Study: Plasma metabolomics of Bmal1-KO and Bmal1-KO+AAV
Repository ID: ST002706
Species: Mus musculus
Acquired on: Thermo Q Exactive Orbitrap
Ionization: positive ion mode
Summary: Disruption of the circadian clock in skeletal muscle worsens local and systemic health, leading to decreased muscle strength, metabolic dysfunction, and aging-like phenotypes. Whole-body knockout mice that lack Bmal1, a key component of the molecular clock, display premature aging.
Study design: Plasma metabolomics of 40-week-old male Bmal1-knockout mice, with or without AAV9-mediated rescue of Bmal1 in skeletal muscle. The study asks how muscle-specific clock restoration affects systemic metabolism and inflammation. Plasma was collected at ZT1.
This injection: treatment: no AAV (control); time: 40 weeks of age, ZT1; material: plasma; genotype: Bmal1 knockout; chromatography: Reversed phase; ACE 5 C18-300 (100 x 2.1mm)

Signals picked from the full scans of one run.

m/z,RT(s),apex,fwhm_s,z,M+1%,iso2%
179.106,765,1.5e6,3,1,11,-
494.323,767,1.8e6,5,1,27,-
518.323,768,2.6e6,3,1,30,6
542.323,768,1.7e6,3,1,32,7
295.189,773,1.6e6,3,1,19,2
494.323,776,1.4e7,6,1,27,5
516.305,776,2.5e6,6,1,26,-
104.107,776,2.4e6,6,1,6,-
478.292,780,8.5e6,3,1,25,5
502.291,781,1.4e7,3,1,29,5
526.291,782,1.0e7,3,1,30,6
111.039,782,1.2e6,96,-,-,-
104.107,785,1.2e6,2,1,6,-
279.646,787,2.3e6,4,1,7,-
520.339,787,1.5e8,3,1,29,6
542.320,787,3.5e6,4,1,33,-
184.073,787,2.1e6,4,1,6,-
544.338,788,5.1e7,3,1,31,6
568.338,788,2.5e7,3,1,34,7
526.291,789,6.6e6,3,1,29,6
250.118,789,1.6e6,3,1,12,-
478.292,789,7.3e6,3,1,26,5
502.292,790,1.0e7,3,1,28,-
482.323,792,4.0e6,3,1,26,4
118.086,792,2.8e6,4,1,5,-
104.107,793,1.4e6,3,1,6,-
590.320,793,1.9e6,2,1,33,7
568.338,794,4.1e7,3,1,34,7
291.646,794,1.0e6,3,2,36,-
544.338,795,7.8e7,3,1,31,6
566.320,795,1.6e6,4,-,-,-
520.339,796,2.7e8,3,1,29,5
542.320,796,5.6e6,7,1,31,-
279.646,798,2.5e6,6,2,30,-
183.080,799,1.5e6,3,1,13,-
302.304,800,1.4e6,4,1,22,-
111.039,801,1.1e6,24,-,-,-
570.354,801,1.4e6,3,1,32,6
199.169,802,1.3e6,4,1,13,-
508.339,805,1.4e6,5,1,28,6
118.086,806,3.0e6,22,-,-,-
104.107,806,2.0e6,10,1,6,-
102.034,806,2.2e6,22,-,-,-
546.354,809,1.3e7,4,1,32,6
568.336,809,2.0e6,4,1,31,-
570.353,809,1.5e6,3,1,32,7
167.070,811,3.0e6,3,1,9,-
195.101,812,2.3e7,3,1,12,1
518.320,812,3.4e6,5,1,28,-
496.338,812,5.0e7,4,1,27,5
454.292,814,7.8e6,3,1,24,4
480.308,815,2.4e6,3,1,27,5
570.353,816,2.4e6,3,1,33,7
546.354,817,1.9e7,4,1,31,6
568.336,817,2.4e6,4,1,30,-
110.020,818,1.2e6,23,-,-,-
104.107,819,1.6e6,6,1,6,-
496.338,823,3.7e8,4,1,27,5
518.320,823,7.1e6,6,-,-,-
570.353,823,2.0e6,4,-,-,-
991.670,823,2.8e7,3,1,56,18
199.169,823,1.1e6,6,-,-,-
519.323,824,2.0e6,6,-,-,-
522.353,825,4.4e7,4,1,30,6
480.308,825,3.6e6,3,1,26,-
104.107,830,1.1e6,5,1,6,-
118.086,830,2.3e6,6,1,5,-
546.353,830,1.2e6,3,1,33,6
540.364,831,1.3e6,3,1,30,5
522.354,834,1.6e8,4,1,29,5
280.654,834,1.3e6,6,-,-,-
520.340,836,1.3e6,1,1,29,-
544.335,836,7.3e6,6,1,30,-
560.310,836,1.4e6,1,1,29,12
204.138,837,1.0e6,3,1,15,-
482.359,839,2.9e6,5,1,27,5
548.369,841,2.2e6,4,1,31,7
221.153,842,4.8e6,3,1,16,1
238.179,842,1.4e6,3,1,14,2
165.091,842,1.7e6,3,1,11,-
303.231,842,4.4e6,3,1,21,2
243.135,842,1.2e6,3,1,15,1
102.034,847,1.6e6,52,-,-,-
104.107,850,1.4e6,24,-,-,-
508.375,850,2.3e6,5,1,30,-
548.369,851,5.4e6,4,1,33,6
510.354,856,8.2e6,4,1,28,5
532.336,857,1.2e6,4,1,30,6
294.205,858,1.1e6,3,1,17,-
235.169,859,1.9e6,3,1,16,1
118.086,869,3.0e6,51,-,-,-
482.323,877,5.7e6,3,1,27,4
524.370,880,1.6e7,5,1,29,5
546.351,880,2.3e6,5,1,28,-
550.385,887,1.5e6,4,1,32,6
806.567,887,4.2e6,24,1,50,25
758.567,887,3.1e6,13,1,47,25
782.567,887,1.5e6,15,1,47,-
784.582,887,1.3e6,8,1,42,-
786.597,887,1.1e6,13,1,45,15
